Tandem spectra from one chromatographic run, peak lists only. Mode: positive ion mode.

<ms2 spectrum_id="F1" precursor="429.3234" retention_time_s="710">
<Mz>137.067 193.114 201.149 232.042 315.118 319.297 387.196 427.240 427.296 429.318</Mz>
<rel_int>84 83 79 89 93 100 120 90 127 999</rel_int>
</ms2>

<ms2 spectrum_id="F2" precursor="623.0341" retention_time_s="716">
<Mz>331.955 393.969 413.975 415.974 455.989 475.994 477.988 540.006 558.013 623.032</Mz>
<rel_int>133 222 156 133 186 223 441 999 323 974</rel_int>
</ms2>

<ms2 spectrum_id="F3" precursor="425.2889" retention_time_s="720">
<Mz>120.905 123.038 156.875 162.959 167.076 171.011 173.025 295.148 333.136 425.286</Mz>
<rel_int>49 52 55 50 51 154 55 62 100 999</rel_int>
</ms2>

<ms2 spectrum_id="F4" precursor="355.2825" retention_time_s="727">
<Mz>97.065 140.073 150.089 207.118 224.163 279.269 308.141 308.184 310.275 355.283</Mz>
<rel_int>97 82 75 73 64 67 125 77 74 999</rel_int>
</ms2>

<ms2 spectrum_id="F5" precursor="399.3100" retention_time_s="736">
<Mz>95.091 123.119 152.866 189.092 291.167 336.223 337.223 343.227 355.210 399.308</Mz>
<rel_int>42 33 31 31 96 105 47 44 46 999</rel_int>
</ms2>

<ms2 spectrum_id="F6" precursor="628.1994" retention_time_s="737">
<Mz>167.055 223.066 225.041 285.010 299.063 300.060 355.071 356.072 357.065 359.029</Mz>
<rel_int>224 691 507 541 543 224 999 406 252 390</rel_int>
</ms2>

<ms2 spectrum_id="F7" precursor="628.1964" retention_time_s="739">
<Mz>223.064 225.043 266.999 285.009 299.061 300.059 355.070 356.071 357.067 359.026</Mz>
<rel_int>756 426 171 421 652 218 999 365 316 300</rel_int>
</ms2>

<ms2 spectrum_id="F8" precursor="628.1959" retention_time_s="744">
<Mz>223.064 225.043 285.010 299.060 300.063 355.070 356.071 357.067 359.027 371.103</Mz>
<rel_int>537 416 468 605 159 999 321 240 306 166</rel_int>
</ms2>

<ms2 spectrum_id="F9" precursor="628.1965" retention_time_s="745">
<Mz>223.063 225.043 285.009 299.062 300.063 355.070 356.070 357.067 359.028 371.102</Mz>
<rel_int>500 379 422 607 171 999 342 219 283 171</rel_int>
</ms2>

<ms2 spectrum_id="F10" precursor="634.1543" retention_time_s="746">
<Mz>223.065 225.061 287.006 300.062 301.061 356.069 357.071 358.069 361.030 634.148</Mz>
<rel_int>490 376 486 385 498 547 999 945 612 579</rel_int>
</ms2>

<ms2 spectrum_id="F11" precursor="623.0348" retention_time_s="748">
<Mz>331.955 393.969 415.971 455.984 475.992 477.990 540.005 541.009 558.018 623.033</Mz>
<rel_int>160 328 161 232 304 364 894 158 288 999</rel_int>
</ms2>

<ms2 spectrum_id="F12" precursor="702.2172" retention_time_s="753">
<Mz>167.056 223.062 299.060 300.062 334.111 355.071 356.070 357.069 359.028 429.085</Mz>
<rel_int>412 699 860 205 178 999 492 267 483 250</rel_int>
</ms2>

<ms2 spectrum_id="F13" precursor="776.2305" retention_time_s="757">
<Mz>223.065 285.012 299.061 355.071 356.072 359.029 360.025 361.027 371.102 429.090</Mz>
<rel_int>352 250 660 999 311 418 182 205 177 216</rel_int>
</ms2>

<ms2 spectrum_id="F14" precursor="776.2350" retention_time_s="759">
<Mz>223.063 285.008 299.061 300.064 355.069 356.070 359.030 360.025 371.099 429.089</Mz>
<rel_int>430 346 603 177 999 433 556 218 316 185</rel_int>
</ms2>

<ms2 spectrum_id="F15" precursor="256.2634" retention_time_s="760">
<Mz>102.093 107.085 109.063 135.016 154.092 155.070 163.105 210.110 212.135 256.261</Mz>
<rel_int>79 91 70 67 81 161 81 239 161 999</rel_int>
</ms2>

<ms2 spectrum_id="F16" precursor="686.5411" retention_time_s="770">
<Mz>131.034 133.084 136.120 177.111 225.042 299.056 355.059 357.071 359.033 473.320</Mz>
<rel_int>419 428 444 999 477 818 501 699 855 506</rel_int>
</ms2>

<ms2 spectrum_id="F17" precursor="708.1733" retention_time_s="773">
<Mz>223.063 299.063 300.063 301.061 356.072 357.068 358.069 359.063 361.026 708.174</Mz>
<rel_int>589 630 552 536 687 999 639 371 610 864</rel_int>
</ms2>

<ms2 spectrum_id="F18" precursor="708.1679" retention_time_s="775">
<Mz>224.066 355.069 356.068 357.069 358.065 361.027 372.100 373.099 374.094 708.167</Mz>
<rel_int>352 436 721 999 575 493 346 563 353 749</rel_int>
</ms2>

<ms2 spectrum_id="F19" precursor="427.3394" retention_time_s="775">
<Mz>119.041 123.078 123.113 125.133 164.152 179.151 233.096 298.159 371.201 427.338</Mz>
<rel_int>82 63 70 73 62 64 84 66 76 999</rel_int>
</ms2>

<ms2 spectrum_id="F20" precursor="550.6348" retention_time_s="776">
<Mz>149.022 149.130 157.128 171.103 177.115 223.063 289.135 355.071 461.352 548.398</Mz>
<rel_int>604 751 611 547 668 795 573 999 776 611</rel_int>
</ms2>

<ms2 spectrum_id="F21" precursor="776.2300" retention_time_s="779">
<Mz>223.064 270.244 299.065 355.071 359.029 371.099 372.107 429.093 445.119 628.516</Mz>
<rel_int>259 429 280 999 216 532 234 205 207 217</rel_int>
</ms2>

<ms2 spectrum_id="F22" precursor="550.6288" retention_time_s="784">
<Mz>109.099 115.075 149.028 149.141 151.075 229.051 264.136 299.062 483.166 550.630</Mz>
<rel_int>62 91 64 72 64 67 64 81 66 999</rel_int>
</ms2>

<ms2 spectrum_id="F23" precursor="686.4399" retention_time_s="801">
<Mz>209.029 223.187 225.043 239.094 552.336 554.355 665.459 666.447 683.306 686.439</Mz>
<rel_int>42 34 36 38 47 75 50 46 38 999</rel_int>
</ms2>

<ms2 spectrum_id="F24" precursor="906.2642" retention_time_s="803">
<Mz>167.054 225.045 239.096 281.048 299.061 355.071 356.072 359.031 429.089 430.092</Mz>
<rel_int>326 273 703 255 562 999 454 573 702 379</rel_int>
</ms2>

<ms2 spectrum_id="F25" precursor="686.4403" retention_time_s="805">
<Mz>241.255 251.198 267.118 359.026 359.144 371.158 547.352 559.106 641.918 686.440</Mz>
<rel_int>64 36 47 50 32 34 36 32 32 999</rel_int>
</ms2>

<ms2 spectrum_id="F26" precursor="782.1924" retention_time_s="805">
<Mz>223.063 225.041 299.063 301.060 355.072 356.073 357.069 358.069 361.024 782.193</Mz>
<rel_int>441 380 388 420 582 690 999 424 395 797</rel_int>
</ms2>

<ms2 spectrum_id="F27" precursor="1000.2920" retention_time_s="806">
<Mz>299.062 355.071 356.072 357.073 359.032 361.022 371.100 372.104 373.090 429.090</Mz>
<rel_int>565 999 462 245 336 151 552 202 234 372</rel_int>
</ms2>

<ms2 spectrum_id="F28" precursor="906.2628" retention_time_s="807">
<Mz>167.055 225.043 239.095 299.061 355.070 356.072 359.030 360.028 429.087 430.089</Mz>
<rel_int>327 288 686 585 999 299 664 177 737 303</rel_int>
</ms2>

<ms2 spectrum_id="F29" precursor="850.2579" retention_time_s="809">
<Mz>223.065 285.012 299.059 355.070 356.068 357.068 359.033 371.100 373.079 429.085</Mz>
<rel_int>257 207 452 999 412 230 428 482 203 243</rel_int>
</ms2>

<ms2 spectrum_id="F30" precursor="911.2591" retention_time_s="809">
<Mz>239.095 299.062 300.063 355.071 356.069 357.066 359.026 429.092 430.088 431.088</Mz>
<rel_int>703 553 419 999 537 385 512 618 465 547</rel_int>
</ms2>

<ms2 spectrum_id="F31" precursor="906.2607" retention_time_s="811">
<Mz>167.055 225.042 239.094 299.061 355.069 356.070 357.068 359.028 429.088 430.085</Mz>
<rel_int>315 301 702 619 999 320 219 647 781 291</rel_int>
</ms2>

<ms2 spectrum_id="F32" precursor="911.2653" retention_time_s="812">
<Mz>239.095 299.060 355.070 356.070 357.068 359.027 360.028 429.085 430.088 431.088</Mz>
<rel_int>899 680 999 536 510 680 400 463 637 733</rel_int>
</ms2>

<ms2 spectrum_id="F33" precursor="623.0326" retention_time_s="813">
<Mz>393.972 413.982 415.971 455.991 475.990 477.992 540.011 541.009 558.015 623.034</Mz>
<rel_int>227 193 153 249 283 410 999 209 412 964</rel_int>
</ms2>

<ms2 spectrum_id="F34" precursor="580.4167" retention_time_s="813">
<Mz>181.079 214.066 282.280 283.273 312.210 336.702 364.206 380.238 578.649 580.417</Mz>
<rel_int>76 73 186 113 66 65 88 159 86 999</rel_int>
</ms2>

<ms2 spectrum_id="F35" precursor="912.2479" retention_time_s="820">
<Mz>239.095 241.094 299.062 355.069 356.069 357.068 359.028 429.089 430.093 431.086</Mz>
<rel_int>999 369 476 782 640 828 639 593 539 669</rel_int>
</ms2>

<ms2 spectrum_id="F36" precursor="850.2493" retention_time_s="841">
<Mz>223.061 285.006 299.063 355.073 356.071 359.025 371.101 373.086 429.087 445.119</Mz>
<rel_int>289 165 298 999 423 299 494 219 356 161</rel_int>
</ms2>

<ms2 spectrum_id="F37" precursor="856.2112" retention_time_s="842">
<Mz>268.997 299.054 301.068 341.016 355.061 356.069 357.068 361.021 416.033 856.208</Mz>
<rel_int>67 90 58 109 61 136 103 103 59 999</rel_int>
</ms2>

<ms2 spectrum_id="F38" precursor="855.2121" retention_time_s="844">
<Mz>158.964 226.948 251.033 285.011 301.055 355.064 356.075 357.064 371.095 855.205</Mz>
<rel_int>77 151 74 90 81 119 111 74 82 999</rel_int>
</ms2>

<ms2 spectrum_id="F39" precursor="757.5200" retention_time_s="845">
<Mz>216.923 226.948 251.033 352.894 376.974 420.888 430.908 503.119 691.510 757.520</Mz>
<rel_int>122 242 92 130 87 205 103 84 131 999</rel_int>
</ms2>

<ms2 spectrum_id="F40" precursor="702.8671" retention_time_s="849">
<Mz>158.964 226.951 227.955 228.948 251.034 294.942 295.946 296.994 362.926 430.913</Mz>
<rel_int>229 999 34 17 13 37 13 13 124 67</rel_int>
</ms2>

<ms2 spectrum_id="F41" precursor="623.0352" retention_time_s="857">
<Mz>331.955 393.971 415.974 455.989 475.996 477.988 540.007 541.006 558.015 623.030</Mz>
<rel_int>130 163 202 186 231 326 909 134 295 999</rel_int>
</ms2>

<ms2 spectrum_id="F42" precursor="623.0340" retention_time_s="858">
<Mz>393.972 413.978 415.974 455.988 475.990 477.991 540.004 541.008 558.020 623.030</Mz>
<rel_int>177 127 162 225 164 386 999 115 267 986</rel_int>
</ms2>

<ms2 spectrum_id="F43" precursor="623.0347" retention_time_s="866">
<Mz>393.970 413.974 415.972 455.989 475.992 477.989 540.005 541.007 558.020 623.031</Mz>
<rel_int>213 115 119 210 177 301 786 137 279 999</rel_int>
</ms2>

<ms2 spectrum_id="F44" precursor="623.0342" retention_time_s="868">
<Mz>393.973 413.977 415.975 455.986 475.995 477.988 540.005 541.008 558.017 623.033</Mz>
<rel_int>229 110 133 196 208 345 907 133 306 999</rel_int>
</ms2>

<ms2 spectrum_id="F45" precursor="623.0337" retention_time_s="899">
<Mz>393.971 413.978 415.972 455.986 475.995 477.989 540.006 541.008 558.016 623.031</Mz>
<rel_int>244 156 162 213 210 411 999 130 335 880</rel_int>
</ms2>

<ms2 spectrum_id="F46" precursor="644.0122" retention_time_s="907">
<Mz>325.810 419.371 443.855 506.131 575.121 576.254 581.291 602.024 622.037 644.006</Mz>
<rel_int>79 79 68 67 72 69 76 433 141 999</rel_int>
</ms2>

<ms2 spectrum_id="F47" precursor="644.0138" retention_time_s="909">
<Mz>103.122 272.160 415.412 415.973 582.048 583.033 602.024 622.011 622.043 644.013</Mz>
<rel_int>58 54 58 53 54 62 179 53 85 999</rel_int>
</ms2>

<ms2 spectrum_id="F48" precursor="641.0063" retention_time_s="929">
<Mz>170.093 186.014 187.116 189.029 190.082 525.759 598.951 602.030 603.017 622.014</Mz>
<rel_int>211 215 218 209 213 272 218 999 314 555</rel_int>
</ms2>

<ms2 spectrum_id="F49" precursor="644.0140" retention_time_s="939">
<Mz>224.982 453.193 456.019 483.737 518.014 538.401 581.309 602.033 618.920 644.008</Mz>
<rel_int>63 90 67 63 65 64 66 129 66 999</rel_int>
</ms2>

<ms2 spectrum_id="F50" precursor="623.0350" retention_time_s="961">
<Mz>331.955 393.970 413.977 415.973 455.987 475.994 477.988 540.006 558.016 623.032</Mz>
<rel_int>131 226 120 139 200 218 386 950 301 999</rel_int>
</ms2>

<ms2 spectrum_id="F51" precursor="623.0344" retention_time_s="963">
<Mz>331.955 393.970 413.975 415.972 455.987 475.995 477.990 540.007 558.017 623.031</Mz>
<rel_int>157 240 158 148 194 239 379 999 332 919</rel_int>
</ms2>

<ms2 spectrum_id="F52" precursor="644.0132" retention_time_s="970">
<Mz>131.053 164.924 174.041 269.941 412.397 578.732 591.613 602.031 603.027 644.009</Mz>
<rel_int>54 51 59 48 54 56 59 269 103 999</rel_int>
</ms2>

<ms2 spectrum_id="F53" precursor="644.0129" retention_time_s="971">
<Mz>267.009 268.079 310.933 390.149 394.182 449.913 469.023 540.000 602.022 644.011</Mz>
<rel_int>76 103 75 76 74 73 81 83 288 999</rel_int>
</ms2>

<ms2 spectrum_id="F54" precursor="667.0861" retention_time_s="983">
<Mz>152.055 194.999 213.015 227.065 285.850 477.974 540.004 622.033 623.020 657.995</Mz>
<rel_int>495 60 86 92 54 56 177 999 118 79</rel_int>
</ms2>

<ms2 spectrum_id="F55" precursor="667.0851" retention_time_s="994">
<Mz>152.057 209.060 455.996 477.988 540.011 602.023 611.054 622.024 623.012 623.051</Mz>
<rel_int>419 55 69 58 61 82 55 999 84 149</rel_int>
</ms2>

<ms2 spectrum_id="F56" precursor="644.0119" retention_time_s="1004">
<Mz>165.015 209.125 379.111 403.024 404.926 495.823 582.022 602.042 622.742 644.015</Mz>
<rel_int>65 66 68 84 73 77 65 134 73 999</rel_int>
</ms2>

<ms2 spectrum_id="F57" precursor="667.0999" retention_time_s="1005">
<Mz>135.033 140.073 152.057 233.961 306.011 421.056 539.998 622.028 623.034 641.041</Mz>
<rel_int>91 91 523 76 80 91 156 999 178 77</rel_int>
</ms2>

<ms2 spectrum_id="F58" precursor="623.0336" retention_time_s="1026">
<Mz>331.953 393.970 413.978 415.973 455.986 475.994 477.989 540.006 558.017 623.032</Mz>
<rel_int>134 215 137 144 203 194 378 931 284 999</rel_int>
</ms2>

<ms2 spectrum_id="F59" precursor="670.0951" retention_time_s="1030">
<Mz>152.060 207.068 274.936 289.033 292.987 415.978 474.806 622.033 623.037 643.823</Mz>
<rel_int>242 47 55 44 58 47 47 999 162 53</rel_int>
</ms2>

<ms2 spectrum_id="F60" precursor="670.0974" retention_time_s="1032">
<Mz>97.025 152.054 174.033 299.069 413.975 477.974 622.030 623.045 624.034 651.012</Mz>
<rel_int>64 316 51 65 79 64 999 128 65 55</rel_int>
</ms2>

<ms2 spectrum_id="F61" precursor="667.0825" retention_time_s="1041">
<Mz>135.025 152.055 351.963 354.935 386.067 415.986 510.814 622.031 623.024 624.024</Mz>
<rel_int>41 100 48 40 48 50 46 999 192 58</rel_int>
</ms2>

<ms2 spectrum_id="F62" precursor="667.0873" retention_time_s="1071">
<Mz>153.052 191.042 393.972 431.685 475.999 540.001 592.535 622.030 623.034 648.144</Mz>
<rel_int>40 47 43 41 48 201 45 999 242 39</rel_int>
</ms2>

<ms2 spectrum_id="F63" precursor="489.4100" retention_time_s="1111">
<Mz>162.069 164.926 195.008 251.114 327.002 426.337 444.352 445.350 446.355 489.403</Mz>
<rel_int>77 167 67 66 84 69 999 257 83 205</rel_int>
</ms2>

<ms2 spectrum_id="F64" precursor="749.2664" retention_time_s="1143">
<Mz>115.073 173.085 277.020 355.160 420.256 522.180 547.470 659.271 703.258 749.264</Mz>
<rel_int>43 50 48 50 58 41 43 96 135 999</rel_int>
</ms2>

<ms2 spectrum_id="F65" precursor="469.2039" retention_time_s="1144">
<Mz>136.059 177.133 179.021 217.004 227.137 247.103 306.023 363.053 401.220 469.205</Mz>
<rel_int>100 86 59 55 57 66 51 51 99 999</rel_int>
</ms2>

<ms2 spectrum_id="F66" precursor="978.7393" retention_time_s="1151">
<Mz>96.040 97.027 128.075 132.065 132.120 133.066 134.115 159.177 230.039 880.170</Mz>
<rel_int>115 48 53 999 58 136 49 53 192 56</rel_int>
</ms2>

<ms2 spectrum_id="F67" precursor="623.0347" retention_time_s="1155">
<Mz>331.952 393.971 413.977 415.972 455.986 475.996 477.990 540.008 558.015 623.032</Mz>
<rel_int>102 172 134 119 164 174 325 819 258 999</rel_int>
</ms2>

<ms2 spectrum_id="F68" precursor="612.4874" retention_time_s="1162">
<Mz>111.112 114.057 132.066 209.192 322.237 323.241 324.250 340.250 342.245 358.263</Mz>
<rel_int>116 285 285 191 753 241 126 999 127 114</rel_int>
</ms2>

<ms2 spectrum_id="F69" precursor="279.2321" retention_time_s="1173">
<Mz>114.094 121.096 124.076 139.080 149.023 149.053 150.028 162.108 167.041 196.062</Mz>
<rel_int>80 66 70 67 999 62 139 70 117 172</rel_int>
</ms2>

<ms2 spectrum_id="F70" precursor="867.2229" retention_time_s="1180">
<Mz>133.082 175.127 439.215 554.010 555.017 556.005 563.499 642.052 850.178 867.214</Mz>
<rel_int>68 103 69 999 130 80 116 73 80 185</rel_int>
</ms2>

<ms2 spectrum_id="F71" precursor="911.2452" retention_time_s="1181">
<Mz>147.103 227.014 299.059 355.073 357.065 429.088 431.088 554.005 555.019 911.245</Mz>
<rel_int>157 127 142 133 143 298 234 999 215 215</rel_int>
</ms2>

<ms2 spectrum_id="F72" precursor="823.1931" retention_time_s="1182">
<Mz>173.099 177.041 192.084 435.059 462.021 554.008 554.082 555.017 556.025 686.091</Mz>
<rel_int>81 77 80 69 70 999 115 307 88 80</rel_int>
</ms2>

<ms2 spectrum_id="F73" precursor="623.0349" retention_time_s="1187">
<Mz>393.971 413.975 415.972 455.988 475.993 477.990 540.007 541.010 558.018 623.031</Mz>
<rel_int>198 144 121 216 226 340 945 132 307 999</rel_int>
</ms2>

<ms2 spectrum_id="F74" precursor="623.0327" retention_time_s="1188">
<Mz>331.953 393.970 413.975 415.973 455.988 475.994 477.990 540.006 558.017 623.032</Mz>
<rel_int>160 215 153 145 234 286 322 999 354 988</rel_int>
</ms2>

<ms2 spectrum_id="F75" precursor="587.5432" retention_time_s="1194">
<Mz>98.068 181.081 197.105 265.070 305.245 379.229 476.003 558.020 585.517 587.545</Mz>
<rel_int>79 82 96 82 116 87 132 351 91 999</rel_int>
</ms2>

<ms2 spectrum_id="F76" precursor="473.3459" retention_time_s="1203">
<Mz>123.081 245.078 251.045 265.218 339.158 347.034 357.096 375.862 471.325 473.344</Mz>
<rel_int>48 51 45 41 36 43 43 51 261 999</rel_int>
</ms2>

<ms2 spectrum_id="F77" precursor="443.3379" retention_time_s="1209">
<Mz>131.007 132.987 161.019 312.181 385.184 396.247 423.297 441.305 441.335 443.335</Mz>
<rel_int>104 67 40 81 43 45 50 68 80 999</rel_int>
</ms2>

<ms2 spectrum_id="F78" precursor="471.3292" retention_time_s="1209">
<Mz>110.071 133.985 162.049 219.004 249.153 264.934 300.800 316.997 469.385 471.328</Mz>
<rel_int>95 76 56 55 54 67 61 56 54 999</rel_int>
</ms2>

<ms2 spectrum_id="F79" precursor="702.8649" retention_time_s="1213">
<Mz>158.967 159.035 226.952 227.955 294.939 362.928 363.933 377.249 430.909 501.252</Mz>
<rel_int>195 18 999 59 69 117 22 28 84 18</rel_int>
</ms2>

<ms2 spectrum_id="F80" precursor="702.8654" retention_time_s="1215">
<Mz>158.964 226.951 227.953 228.949 294.942 362.926 364.948 430.916 439.143 498.908</Mz>
<rel_int>255 999 37 22 30 185 14 76 15 16</rel_int>
</ms2>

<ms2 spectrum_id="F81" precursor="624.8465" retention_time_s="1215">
<Mz>158.964 216.923 226.952 413.974 475.993 477.993 540.003 558.011 622.028 623.030</Mz>
<rel_int>66 90 134 24 39 48 98 35 999 212</rel_int>
</ms2>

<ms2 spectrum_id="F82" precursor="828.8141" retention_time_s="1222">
<Mz>158.966 216.923 218.917 226.952 294.938 352.895 362.922 420.882 422.886 430.906</Mz>
<rel_int>187 463 169 999 88 315 181 243 119 119</rel_int>
</ms2>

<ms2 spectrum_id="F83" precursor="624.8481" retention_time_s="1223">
<Mz>158.962 216.921 218.918 226.951 393.975 477.984 540.008 558.011 622.028 623.029</Mz>
<rel_int>43 59 26 128 24 36 104 31 999 183</rel_int>
</ms2>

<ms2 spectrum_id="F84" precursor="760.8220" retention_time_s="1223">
<Mz>158.957 216.099 216.922 218.923 226.951 282.981 294.947 352.892 362.927 420.883</Mz>
<rel_int>108 74 320 67 999 71 60 216 101 140</rel_int>
</ms2>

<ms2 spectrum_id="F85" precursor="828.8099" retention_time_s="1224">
<Mz>158.963 200.953 216.923 218.919 226.951 352.901 362.923 420.886 430.913 566.898</Mz>
<rel_int>165 172 398 190 999 341 301 283 156 104</rel_int>
</ms2>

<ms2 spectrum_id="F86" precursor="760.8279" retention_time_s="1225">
<Mz>140.066 158.963 200.948 216.923 218.917 226.951 352.897 362.933 420.880 488.878</Mz>
<rel_int>90 160 76 494 178 999 165 75 77 100</rel_int>
</ms2>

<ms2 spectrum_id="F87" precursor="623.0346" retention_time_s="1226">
<Mz>158.962 216.923 226.951 393.971 455.983 475.993 477.990 540.007 558.019 623.033</Mz>
<rel_int>182 297 300 279 196 233 474 999 386 923</rel_int>
</ms2>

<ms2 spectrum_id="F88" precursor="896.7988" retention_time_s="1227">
<Mz>140.070 158.961 218.920 226.952 352.903 354.893 362.930 420.886 422.878 430.917</Mz>
<rel_int>194 115 175 999 217 285 111 232 124 203</rel_int>
</ms2>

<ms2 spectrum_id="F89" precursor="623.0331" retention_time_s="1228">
<Mz>226.950 393.969 413.974 455.991 475.987 477.989 540.007 541.019 558.013 623.032</Mz>
<rel_int>136 291 105 182 103 241 742 110 308 999</rel_int>
</ms2>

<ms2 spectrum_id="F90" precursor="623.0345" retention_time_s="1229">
<Mz>393.969 413.975 415.973 455.986 475.988 477.992 540.005 541.013 558.019 623.032</Mz>
<rel_int>250 92 78 193 206 332 957 151 387 999</rel_int>
</ms2>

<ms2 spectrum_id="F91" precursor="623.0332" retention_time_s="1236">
<Mz>331.954 393.971 413.977 415.970 455.987 475.993 477.990 540.006 558.017 623.032</Mz>
<rel_int>112 176 167 124 135 174 330 892 352 999</rel_int>
</ms2>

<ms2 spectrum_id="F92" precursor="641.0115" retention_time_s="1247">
<Mz>129.076 350.848 409.059 462.924 547.919 602.027 603.024 622.013 623.024 641.003</Mz>
<rel_int>154 172 172 159 152 999 273 320 235 168</rel_int>
</ms2>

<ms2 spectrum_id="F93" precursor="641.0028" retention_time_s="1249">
<Mz>119.077 222.922 225.130 266.958 398.926 408.973 464.715 504.611 575.839 602.020</Mz>
<rel_int>309 306 317 376 447 303 549 402 323 999</rel_int>
</ms2>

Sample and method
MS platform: maXis
Sample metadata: material: tetrodotoxin; run type: standard
Project: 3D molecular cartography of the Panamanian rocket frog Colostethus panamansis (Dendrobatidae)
